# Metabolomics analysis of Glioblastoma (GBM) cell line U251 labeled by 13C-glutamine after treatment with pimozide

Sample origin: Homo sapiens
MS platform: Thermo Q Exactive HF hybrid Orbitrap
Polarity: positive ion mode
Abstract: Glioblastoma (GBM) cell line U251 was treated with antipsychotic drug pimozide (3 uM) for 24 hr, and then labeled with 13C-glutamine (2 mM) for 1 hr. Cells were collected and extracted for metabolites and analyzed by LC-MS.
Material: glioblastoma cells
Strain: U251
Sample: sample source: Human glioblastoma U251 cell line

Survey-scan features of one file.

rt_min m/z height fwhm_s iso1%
20.96 251.046 1.1e6 2 13
20.96 363.171 4.2e5 2 22
20.96 385.153 2.1e5 2 25
20.96 380.198 1.5e5 2 15
20.97 600.468 2.5e5 2 34
20.98 463.130 4.8e5 3 41
20.98 485.112 3.0e5 3 44
20.99 480.156 4.5e5 3 40
20.99 445.119 1.6e5 3 43
20.99 289.273 1.4e5 10 -
20.99 556.440 3.1e5 2 31
21.00 306.300 1.6e5 10 19
21.01 512.415 3.4e5 2 31
21.01 311.255 2.1e5 11 22
21.02 468.389 3.4e5 3 28
21.04 292.284 7.7e5 3 19
21.04 275.257 7.5e5 3 17
21.04 424.362 5.5e5 2 23
21.04 341.265 5.5e5 2 20
21.04 363.309 2.0e5 2 24
21.08 242.247 5.6e5 3 18
21.12 402.320 1.4e5 2 24
21.15 654.330 3.4e5 2 34
21.17 350.325 3.8e5 7 -
21.17 311.164 1.5e5 2 25
21.17 333.299 3.1e5 6 21
21.18 311.294 3.0e5 4 21
21.18 333.276 1.7e5 3 22
21.18 328.320 1.5e5 4 22
21.21 345.151 1.3e5 25 19
21.21 312.325 1.3e5 5 -
21.29 107.070 1.6e5 6 -
21.30 306.299 2.5e5 7 21
21.31 311.255 5.7e5 7 20
21.32 289.273 3.8e5 7 -
21.46 413.265 2.5e5 4 27
21.47 391.283 4.3e5 9 27
21.48 420.331 5.2e5 3 26
21.48 425.286 1.9e5 3 23
21.53 74.096 4.3e5 1 -
21.55 432.279 3.3e5 145 22
21.55 409.270 2.5e5 7 28
21.55 476.306 2.3e5 145 23
21.55 416.373 2.3e5 10 -
21.55 95.517 1.8e5 9 -
21.55 259.190 1.6e5 4 -
21.55 520.333 1.5e5 130 -
21.55 763.600 8.5e5 4 48
21.56 344.226 3.7e5 155 -
21.58 256.263 1.6e5 4 21
21.60 270.278 4.6e5 3 19
21.60 388.253 3.8e5 150 -
21.60 550.629 2.4e5 77 -
21.60 92.037 1.9e5 3 -
21.70 554.174 9.5e5 3 51
21.70 371.100 2.2e5 3 34
21.72 483.311 1.7e5 6 28
21.74 228.195 2.1e5 4 16
21.74 226.180 3.8e5 3 13
21.74 461.328 2.6e5 6 -
21.74 408.307 1.9e5 3 23
21.80 413.323 1.4e5 3 26
21.80 537.535 2.1e5 25 38
21.80 559.515 1.4e5 18 40
21.89 228.195 3.6e5 4 16
21.89 226.180 2.7e5 4 13
21.89 244.190 2.2e5 4 16
21.89 408.307 1.8e5 3 22
21.95 284.294 2.2e5 4 -
21.96 332.294 1.8e5 4 -
21.96 536.165 2.0e5 18 -
21.96 345.151 1.8e5 21 -
22.00 364.341 1.5e5 3 24
22.05 384.346 2.2e5 6 28
22.06 406.328 1.8e5 6 -
22.08 338.341 2.5e5 4 -
22.09 610.181 2.2e5 20 58
22.11 162.907 1.1e6 1 -
22.11 284.909 9.3e5 1 -
22.11 230.938 9.1e5 1 -
22.11 202.180 9.0e5 1 -
22.11 243.941 8.7e5 1 -
22.11 120.102 5.9e5 1 -
22.11 123.091 5.5e5 1 -
22.11 326.876 5.4e5 1 -
22.11 252.876 4.9e5 1 -
22.11 138.127 4.9e5 1 -
22.11 88.112 4.9e5 9 -
22.11 320.863 4.5e5 1 -
22.11 165.113 3.9e5 1 -
22.11 174.149 3.8e5 1 -
22.11 305.156 3.7e5 1 -
22.11 311.928 3.6e5 1 -
22.11 286.906 2.8e5 1 -
22.11 86.096 2.8e5 1 -
22.11 192.138 2.6e5 1 -
22.11 184.169 2.6e5 1 -
22.11 133.960 2.4e5 1 -
22.11 233.913 2.4e5 0 -
22.11 97.076 2.3e5 1 -
22.11 152.106 2.2e5 1 -
22.11 170.117 2.1e5 1 -
22.11 109.076 2.1e5 1 -
22.11 208.133 2.0e5 1 -
22.11 210.089 1.7e5 163 -
22.11 168.138 1.7e5 1 -
22.11 142.122 1.7e5 0 -
22.11 215.125 1.6e5 1 -
22.11 460.268 1.6e5 1 -
22.11 110.060 1.6e5 1 -
22.11 128.107 1.6e5 1 -
22.11 359.910 1.5e5 3 -
22.11 230.139 1.4e5 1 -
22.11 128.143 1.4e5 1 -
22.11 164.107 1.3e5 1 -
22.12 444.928 1.2e6 1 -
22.12 213.146 1.1e6 1 11
22.12 60.056 1.0e6 1 -
22.12 261.130 9.6e5 1 -
22.12 222.112 8.9e5 1 -
22.12 154.122 8.2e5 1 -
22.12 249.914 7.5e5 1 -
22.12 113.071 7.4e5 1 -
22.12 265.111 6.9e5 1 -
22.12 317.901 6.3e5 1 -
22.12 277.909 5.4e5 1 -
22.12 147.053 5.2e5 1 -
22.12 139.050 5.0e5 1 -
22.12 110.096 5.0e5 1 -
22.12 131.961 4.6e5 1 -
22.12 121.039 4.6e5 1 -
22.12 187.144 4.4e5 1 -
22.12 242.925 4.2e5 1 -
22.12 296.865 4.1e5 1 -
22.12 145.979 3.9e5 1 -
22.12 331.917 3.9e5 1 -
22.12 60.081 3.9e5 1 -
22.12 113.107 3.8e5 1 -
22.12 88.075 3.8e5 1 -
22.12 83.060 3.5e5 1 -
22.12 291.925 3.5e5 1 -
22.12 250.093 3.3e5 1 -
22.12 87.055 2.8e5 1 -
22.12 132.102 2.7e5 1 -
22.12 94.065 2.3e5 1 -
22.12 152.070 2.1e5 1 -
22.12 147.977 2.0e5 1 -
22.12 137.059 1.5e5 1 -
22.12 364.852 1.4e5 1 -
22.12 312.877 1.4e5 1 -
22.12 446.855 1.3e5 1 -
22.12 100.112 1.2e6 1 -
22.12 374.880 1.2e6 1 37
22.12 456.884 1.1e6 1 -
22.12 308.889 1.1e6 1 -
22.12 334.926 9.2e5 1 -
22.12 442.868 9.0e5 1 -
22.12 268.933 8.1e5 1 -
22.12 240.902 7.6e5 1 -
22.12 402.912 5.9e5 1 -
22.12 310.881 4.1e5 1 -
22.12 336.920 3.5e5 1 -
22.12 354.930 2.7e5 2 -
22.12 157.170 2.5e5 1 -
22.12 88.050 2.5e5 1 -
22.12 298.861 2.3e5 1 -
22.12 378.868 2.1e5 1 -
22.12 256.916 1.9e5 1 -
22.12 211.946 9.3e5 1 -
22.12 225.962 7.7e5 1 -
22.12 89.107 5.8e5 1 -
22.12 72.081 5.2e5 1 -
22.12 132.076 4.5e5 1 -
22.12 213.942 3.9e5 1 -
22.12 131.533 3.6e5 1 -
22.12 190.978 2.3e5 1 -
22.12 148.060 1.5e5 2 -
22.12 165.581 1.5e5 1 -
22.12 133.974 1.2e6 1 -
22.12 78.999 1.2e6 1 -
22.12 145.954 1.2e6 1 -
22.12 102.508 8.9e5 1 -
22.12 119.957 7.0e5 1 -
22.12 89.002 7.0e5 1 -
22.12 183.992 5.7e5 1 -
22.12 106.520 5.4e5 1 -
22.12 124.964 5.2e5 1 -
22.12 114.016 5.1e5 1 -
22.12 79.997 4.9e5 1 -
22.12 400.852 4.9e5 1 -
22.12 414.869 4.7e5 1 -
22.12 98.007 4.6e5 1 -
22.12 387.908 4.6e5 1 -
22.12 97.953 4.5e5 1 -
22.12 373.891 4.4e5 1 -
22.12 402.848 4.1e5 1 -
22.12 350.875 3.6e5 1 -
22.12 120.965 3.6e5 1 -
22.12 128.963 3.3e5 1 -
22.12 146.165 3.2e5 1 -
